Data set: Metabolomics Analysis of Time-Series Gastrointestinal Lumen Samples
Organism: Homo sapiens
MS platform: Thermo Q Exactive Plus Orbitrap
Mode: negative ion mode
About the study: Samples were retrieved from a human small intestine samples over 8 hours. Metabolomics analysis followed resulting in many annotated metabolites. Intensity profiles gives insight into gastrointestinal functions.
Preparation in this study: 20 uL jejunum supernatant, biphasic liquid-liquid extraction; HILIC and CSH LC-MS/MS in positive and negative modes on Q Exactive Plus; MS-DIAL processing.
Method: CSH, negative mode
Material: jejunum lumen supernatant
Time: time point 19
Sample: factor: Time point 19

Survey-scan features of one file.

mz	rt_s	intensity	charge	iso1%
141.022	713	2.9e5	-	-
358.945	713	2.7e5	-	-
159.974	713	2.5e5	-	-
208.933	713	1.5e5	-	-
472.956	713	1.5e5	-	-
426.932	713	1.5e5	-	-
312.171	713	6.8e4	-	-
393.171	713	6.7e4	-	-
322.966	713	6.2e4	-	-
469.264	713	3.4e5	-	-
141.046	713	3.3e5	-	-
387.061	713	2.5e5	-	-
427.017	713	2.1e5	-	-
511.016	713	1.9e5	-	-
220.995	713	1.4e5	-	-
416.952	713	7.5e4	-	-
480.988	713	6.8e4	-	-
220.019	714	1.7e5	-	-
213.134	714	1.6e5	-	-
286.911	714	8.5e4	-	-
119.023	714	6.5e4	-	-
1014.826	715	6.7e4	-	-
483.327	715	2.1e5	-	-
212.055	716	4.3e5	-	-
492.361	716	4.2e5	-	-
118.028	716	2.7e5	-	-
116.024	716	6.5e4	-	-
135.034	716	2.4e5	-	-
672.414	716	8.7e4	-	-
508.349	716	8.0e4	-	-
466.326	716	7.6e4	-	-
159.978	716	6.1e4	-	-
316.977	717	1.3e5	-	-
1055.869	717	2.4e5	-	-
891.677	717	2.2e5	-	-
759.617	717	1.5e5	-	-
292.010	717	1.5e5	-	-
245.067	717	1.3e5	-	-
470.267	717	7.7e4	-	-
278.938	717	7.1e4	-	-
125.042	717	6.7e4	-	-
558.327	717	6.3e4	-	-
215.081	718	6.7e4	-	-
236.976	718	6.4e4	-	-
429.013	718	1.2e5	-	-
533.405	718	8.4e4	-	-
332.270	718	6.9e4	-	-
819.638	718	4.8e5	1	71
1001.804	718	3.4e5	1	96
777.591	718	3.3e5	1	44
705.551	718	2.6e5	1	63
1074.844	718	2.5e5	-	-
391.258	718	2.0e5	-	-
445.220	718	2.0e5	-	-
405.303	718	1.9e5	-	-
941.783	718	1.9e5	1	68
935.729	718	1.5e5	-	-
805.621	718	1.4e5	-	-
753.546	718	7.1e4	-	-
241.106	718	7.1e4	-	-
131.070	718	6.7e4	-	-
380.271	718	6.5e4	-	-
620.462	719	2.1e5	-	-
1117.892	719	1.7e5	-	-
441.280	719	7.9e4	-	-
156.980	719	8.4e4	-	-
302.087	719	7.2e4	-	-
143.070	719	6.8e4	-	-
212.052	720	2.1e5	-	-
226.054	720	7.2e4	-	-
238.968	720	6.4e4	-	-
304.212	721	1.7e5	-	-
320.970	721	1.6e5	-	-
282.251	721	1.4e5	-	-
384.971	721	1.1e5	-	-
137.026	721	2.3e5	-	-
212.099	721	1.5e5	-	-
334.106	721	7.9e4	-	-
391.149	721	7.5e4	-	-
118.968	722	2.6e5	-	-
192.957	722	2.4e5	-	-
341.126	722	8.4e4	-	-
391.143	722	8.0e4	-	-
231.978	722	7.8e4	-	-
350.962	722	7.5e4	-	-
204.940	722	6.5e4	-	-
535.367	722	7.2e4	-	-
215.081	722	7.2e4	-	-
135.034	723	2.8e5	-	-
892.679	723	1.9e5	-	-
141.007	723	9.8e4	-	-
141.023	723	2.3e5	-	-
245.983	723	8.3e4	-	-
150.000	723	6.5e4	-	-
199.169	724	2.3e5	-	-
391.426	724	8.6e4	-	-
137.026	724	1.7e5	-	-
213.021	724	1.6e5	-	-
235.979	724	6.6e4	-	-
121.028	725	2.8e5	-	-
141.022	725	2.7e5	-	-
371.236	725	7.1e4	-	-
821.640	725	6.0e4	-	-
118.968	725	2.9e5	-	-
1074.845	725	2.3e5	-	-
215.081	725	7.8e4	-	-
128.003	725	7.1e4	-	-
358.945	725	6.6e4	-	-
308.951	726	7.7e4	-	-
393.170	726	1.4e5	-	-
226.144	726	5.7e4	-	-
391.148	727	1.0e5	-	-
1075.846	727	1.7e5	-	-
458.940	727	8.4e4	-	-
208.933	727	6.6e4	-	-
238.967	728	6.7e4	-	-
119.024	728	6.5e4	-	-
199.044	728	1.4e5	-	-
115.919	728	1.3e5	-	-
240.105	728	1.3e5	-	-
212.103	728	1.3e5	-	-
211.226	728	3.4e5	-	-
212.927	728	3.3e5	-	-
213.135	729	1.7e5	-	-
269.248	729	7.7e4	-	-
927.981	729	6.9e4	-	-
194.955	729	5.8e4	-	-
365.266	729	3.5e5	-	-
1073.842	729	2.8e5	-	-
439.282	729	2.7e5	1	25
482.332	729	2.2e5	-	-
933.724	729	2.1e5	-	-
430.968	729	1.8e5	-	-
1013.823	729	1.7e5	1	93
391.431	729	1.5e5	-	-
423.275	729	1.4e5	-	-
370.258	729	1.1e5	-	-
508.984	729	7.3e4	-	-
242.984	729	6.2e4	-	-
140.985	730	2.7e5	-	-
388.028	730	2.1e5	-	-
220.019	730	1.7e5	-	-
407.186	730	8.0e4	-	-
141.006	730	1.0e5	-	-
419.239	730	6.2e4	-	-
212.052	731	1.7e5	-	-
373.277	731	5.6e4	-	-
141.046	731	2.7e5	-	-
357.282	731	2.1e5	-	-
316.978	731	1.5e5	-	-
421.298	731	1.3e5	-	-
273.978	731	7.8e4	-	-
141.022	732	2.3e5	-	-
154.995	732	1.5e5	-	-
522.999	732	7.8e4	-	-
187.096	732	7.7e4	-	-
403.305	732	7.2e4	-	-
350.962	732	6.4e4	-	-
211.066	732	5.9e4	-	-
226.053	732	7.8e4	-	-
245.983	732	7.1e4	-	-
255.225	732	5.8e4	-	-
1055.868	733	3.6e5	1	72
201.024	733	7.7e4	-	-
135.034	733	2.3e5	-	-
348.230	733	1.9e5	-	-
1091.845	733	1.3e5	-	-
338.936	733	1.3e5	-	-
1329.088	733	1.2e5	-	-
409.305	733	9.9e4	-	-
197.042	733	8.2e4	-	-
121.003	733	6.7e4	-	-
212.099	734	1.4e5	-	-
334.105	734	6.6e4	-	-
210.058	734	3.2e5	-	-
198.974	734	2.1e5	-	-
215.080	734	6.7e4	-	-
308.951	734	6.3e4	-	-
290.175	735	2.0e5	-	-
135.044	735	7.2e4	-	-
207.138	735	5.9e4	-	-
119.024	735	5.6e4	-	-
371.235	735	6.3e4	-	-
221.154	736	1.3e5	-	-
383.173	736	1.2e5	-	-
136.015	736	5.7e4	-	-
204.939	736	6.4e4	-	-
123.007	737	7.6e4	-	-
306.955	737	6.1e4	-	-
322.966	738	1.1e5	-	-
435.330	738	6.9e4	-	-
150.000	738	6.6e4	-	-
395.275	738	5.8e4	-	-
329.039	738	5.6e4	-	-
333.262	738	2.3e5	-	-
141.047	738	2.1e5	-	-
138.018	738	1.7e5	-	-
304.212	738	1.7e5	-	-
265.147	738	1.6e5	-	-
339.199	738	1.6e5	-	-
